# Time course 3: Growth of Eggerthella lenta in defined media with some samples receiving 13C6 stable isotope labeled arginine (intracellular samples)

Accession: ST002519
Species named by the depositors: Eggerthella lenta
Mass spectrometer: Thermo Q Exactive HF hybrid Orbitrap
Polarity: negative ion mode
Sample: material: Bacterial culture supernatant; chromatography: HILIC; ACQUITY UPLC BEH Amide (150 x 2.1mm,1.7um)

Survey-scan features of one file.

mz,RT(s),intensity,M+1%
168.0123,428,5.3e4,-
363.1075,428,5.1e4,-
168.9811,428,4.2e4,-
184.0284,428,3.9e4,-
128.0717,428,3.9e4,-
402.1101,428,3.6e4,-
293.1760,428,3.5e4,-
211.0154,428,3.4e4,-
280.9086,428,3.3e4,-
273.0147,428,3.2e4,-
218.9636,428,3.2e4,-
215.0086,428,2.8e4,-
300.9731,428,2.8e4,-
301.9719,428,2.5e4,-
447.0690,428,2.5e4,-
219.9502,428,2.4e4,-
187.8889,428,2.3e4,-
196.9471,428,2.3e4,-
404.9773,428,2.3e4,-
264.9813,428,2.2e4,-
119.0170,428,2.2e4,-
285.0312,428,2.2e4,-
362.0245,428,2.1e4,-
299.9724,428,1.8e4,-
207.0512,428,1.7e4,-
488.9387,428,1.7e4,-
313.9743,428,1.6e4,-
140.9861,428,1.6e4,-
184.8898,428,1.5e4,-
358.9714,428,1.4e4,-
85.0044,428,1.4e4,-
132.9235,428,1.5e5,-
102.9320,428,1.5e5,-
232.9314,428,8.1e4,16
358.8516,428,4.8e4,-
142.9818,428,4.1e4,-
303.9727,428,3.6e4,-
214.9352,428,3.6e4,-
281.9501,428,2.5e4,-
297.9740,428,2.5e4,-
188.8878,428,2.5e4,-
364.8702,428,2.4e4,-
365.1032,428,2.2e4,-
83.9308,428,2.0e4,-
248.9869,428,1.9e4,-
84.0091,428,1.9e4,-
189.9317,428,1.8e4,-
302.9737,428,1.6e4,-
274.0228,428,1.6e4,-
348.8224,428,1.5e4,-
100.9144,429,7.6e4,-
144.8909,429,7.0e4,-
105.9894,429,4.4e4,-
144.9164,429,3.9e4,-
265.9891,429,2.1e4,-
308.9980,429,1.9e4,-
115.9107,429,1.6e4,-
200.8900,430,6.5e4,-
186.8882,430,1.5e4,-
134.8977,430,1.5e4,-
190.8613,430,2.4e4,-
265.9558,430,1.5e4,-
130.0509,432,1.7e5,-
182.8967,432,2.1e4,-
215.8688,433,3.2e4,-
170.8710,433,3.0e4,-
162.9399,433,1.4e4,-
180.8997,434,5.6e4,-
164.8976,434,3.6e4,-
136.9099,434,2.6e4,-
100.9297,435,4.9e4,-
162.8392,435,2.4e4,-
148.9188,435,1.9e4,-
205.8399,435,1.8e4,-
126.8811,435,1.7e4,-
315.8334,435,1.4e4,-
225.8976,436,3.2e4,-
326.8160,436,2.6e4,-
121.9046,436,2.5e4,-
207.9314,436,2.2e4,-
342.8777,436,2.1e4,-
158.9316,436,2.0e4,-
116.9433,436,1.9e4,-
277.8770,436,1.8e4,-
217.8658,436,1.8e4,-
236.9299,436,1.5e4,-
161.9031,436,1.5e4,-
165.8945,436,8.3e4,-
285.9087,436,8.0e4,-
194.9243,436,3.2e4,-
138.8901,436,2.8e4,-
97.9314,436,2.5e4,-
90.9336,436,2.3e4,-
221.8426,436,2.1e4,-
188.9333,436,2.0e4,-
117.0435,436,1.9e4,-
328.8104,437,1.4e5,28
192.9289,437,7.6e4,-
119.9076,437,7.6e4,-
239.9033,437,5.2e4,-
160.8422,437,2.7e4,-
169.8341,437,2.4e4,-
259.8164,437,2.0e4,-
325.8627,437,1.9e4,-
172.8680,437,1.8e4,-
167.8368,437,1.5e4,-
132.9002,438,1.1e5,-
153.8686,438,7.7e4,-
255.8224,438,6.3e4,-
312.8365,438,5.9e4,-
257.8195,438,5.8e4,-
335.8914,438,5.6e4,-
265.8512,438,5.3e4,-
155.8657,438,5.2e4,-
275.8801,438,4.3e4,-
229.8744,438,4.0e4,-
267.8482,438,3.6e4,-
192.9001,438,3.2e4,-
219.8456,438,2.9e4,-
272.8206,438,2.8e4,-
201.8592,438,2.2e4,-
213.8800,438,1.9e5,-
215.8769,438,7.8e4,-
244.8489,438,3.3e4,-
144.8924,439,1.2e5,-
175.9303,439,1.5e4,-
114.9341,440,2.0e5,-
157.9313,440,1.8e5,-
75.0088,440,8.9e4,-
202.9292,440,5.0e4,-
144.9318,440,2.9e4,-
193.0700,440,2.5e4,-
192.8905,440,2.0e4,-
128.0087,440,1.9e4,-
189.8892,440,1.8e4,-
180.9311,440,1.8e4,-
128.0612,440,1.7e4,-
92.0255,440,1.6e4,-
140.9862,440,1.5e4,-
299.9190,440,1.5e4,-
362.8759,440,1.4e4,-
232.9317,441,1.9e5,22
115.9242,441,1.9e5,-
293.9744,441,1.8e5,8
334.9775,441,1.7e5,-
229.9374,441,1.1e5,-
442.0177,441,1.1e5,-
145.9268,441,1.1e5,-
396.0121,441,1.0e5,-
115.9263,441,9.8e4,-
288.9721,441,9.2e4,-
266.9431,441,8.7e4,-
144.9290,441,8.1e4,-
96.9697,441,7.9e4,-
248.9693,441,6.9e4,-
292.9666,441,6.6e4,-
399.0202,441,6.3e4,-
233.9303,441,5.6e4,-
338.9722,441,4.2e4,-
258.9613,441,4.1e4,-
283.9455,441,4.0e4,-
188.9419,441,4.0e4,-
174.9339,441,3.5e4,-
236.9531,441,3.3e4,-
128.9286,441,3.2e4,-
218.9636,441,2.9e4,-
321.9293,441,2.7e4,-
186.9341,441,2.7e4,-
84.9387,441,2.5e4,-
401.0160,441,2.3e4,-
85.9997,441,2.3e4,-
216.0315,441,2.0e4,-
201.9577,441,1.9e4,-
144.9122,441,1.5e4,-
326.9546,441,3.1e4,-
268.9403,441,3.1e4,-
245.9748,441,3.0e4,-
176.0024,442,7.8e4,-
100.9260,442,7.6e4,-
100.9298,442,7.4e4,-
299.0887,442,4.6e4,-
83.9308,442,3.2e4,-
188.8877,442,3.0e4,-
259.9870,442,2.5e4,-
128.0089,442,2.4e4,-
185.9475,442,2.3e4,-
84.0092,442,1.8e4,-
361.9621,442,1.8e4,-
174.9299,442,1.7e4,-
158.0460,442,1.7e4,-
217.8543,442,1.6e4,-
285.9425,442,1.5e4,-
130.0510,443,1.6e5,-
100.9525,443,1.3e5,13
171.9470,443,5.9e4,-
295.9746,443,4.0e4,-
248.9220,443,1.8e4,-
130.9291,443,1.5e4,-
137.0244,443,1.4e4,-
100.9268,443,5.9e4,-
